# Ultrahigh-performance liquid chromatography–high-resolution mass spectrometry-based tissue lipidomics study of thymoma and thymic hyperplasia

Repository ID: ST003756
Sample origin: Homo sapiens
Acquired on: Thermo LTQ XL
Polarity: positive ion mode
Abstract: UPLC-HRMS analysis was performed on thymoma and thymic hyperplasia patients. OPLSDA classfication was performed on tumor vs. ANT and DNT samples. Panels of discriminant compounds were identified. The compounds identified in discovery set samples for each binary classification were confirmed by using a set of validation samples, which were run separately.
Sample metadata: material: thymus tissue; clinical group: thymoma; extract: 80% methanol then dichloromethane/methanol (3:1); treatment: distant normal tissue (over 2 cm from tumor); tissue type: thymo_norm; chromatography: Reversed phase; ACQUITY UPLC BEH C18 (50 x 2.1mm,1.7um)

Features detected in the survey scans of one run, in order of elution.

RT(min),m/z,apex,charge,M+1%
15.07,1019.639,7.5e3,1,48
15.07,631.619,5.5e3,-,-
15.07,204.178,4.3e3,-,-
15.07,429.196,3.7e3,-,-
15.07,899.711,3.2e3,-,-
15.07,649.645,2.9e3,-,-
15.07,236.113,2.7e3,-,-
15.07,644.596,2.7e3,-,-
15.07,698.591,2.5e3,-,-
15.07,565.563,2.5e3,-,-
15.07,685.202,2.4e3,-,-
15.09,198.730,6.4e3,-,-
15.09,608.632,6.0e3,-,-
15.09,828.690,5.3e3,-,-
15.09,801.305,4.6e3,1,74
15.09,853.651,3.3e3,-,-
15.09,965.687,3.2e3,-,-
15.09,273.253,2.5e3,-,-
15.11,736.643,4.8e4,1,44
15.11,710.627,4.7e4,1,36
15.11,815.670,3.7e4,1,52
15.11,815.728,3.6e4,-,-
15.11,815.745,3.1e4,1,61
15.11,682.596,2.6e4,1,37
15.11,708.611,2.1e4,1,43
15.11,816.665,2.0e4,1,22
15.11,130.086,1.7e4,-,-
15.11,734.627,1.1e4,1,41
15.11,569.567,4.6e3,-,-
15.11,586.538,3.3e3,-,-
15.11,936.810,2.7e3,-,-
15.11,618.041,2.7e3,-,-
15.12,762.658,1.8e4,1,54
15.12,643.632,9.4e3,-,-
15.12,860.730,5.4e3,1,70
15.12,887.750,5.2e3,-,-
15.12,780.669,4.6e3,-,-
15.12,794.904,4.3e3,-,-
15.12,805.809,4.1e3,-,-
15.12,605.604,3.9e3,-,-
